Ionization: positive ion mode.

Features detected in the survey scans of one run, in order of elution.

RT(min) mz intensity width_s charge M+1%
8.32 111.982 2.4e1 11 - -
8.32 111.520 1.2e1 14 - -
8.32 117.962 7.1e0 4 - -
8.33 153.987 1.1e1 5 - -
8.34 182.977 2.0e1 4 - -
8.35 115.966 2.0e1 9 - -
8.35 100.011 9.1e0 4 - -
8.36 303.883 1.2e1 4 - -
8.36 117.930 9.2e0 4 - -
8.37 110.517 5.1e0 3 - -
8.37 144.983 5.1e0 5 - -
8.38 141.957 4.2e1 4 - -
8.38 112.519 7.9e0 10 - -
8.39 180.990 5.1e0 3 - -
8.40 112.016 5.0e1 39 - -
8.40 258.888 1.1e1 4 - -
8.40 142.972 8.1e0 5 - -
8.40 116.975 5.1e0 6 - -
8.41 139.985 2.0e1 6 - -
8.41 145.930 1.9e1 4 - -
8.41 158.157 1.1e1 4 - -
8.41 113.017 1.0e1 4 - -
8.41 467.263 8.1e0 4 - -
8.42 241.881 1.5e1 3 - -
8.43 223.991 7.1e0 3 - -
8.44 111.522 1.4e1 7 - -
8.44 143.958 1.1e1 4 - -
8.45 159.963 1.2e1 3 - -
8.45 171.148 7.1e0 5 - -
8.46 141.002 6.1e0 2 - -
8.47 154.996 1.7e1 6 - -
8.49 140.964 1.3e1 5 - -
8.50 467.274 1.5e1 5 - -
8.50 130.013 1.5e1 4 - -
8.50 102.093 7.1e0 6 - -
8.51 137.985 7.2e0 4 - -
8.52 141.960 4.9e1 9 - -
8.52 169.971 1.8e1 3 - -
8.52 158.004 2.6e1 8 - -
8.54 265.107 1.0e1 5 - -
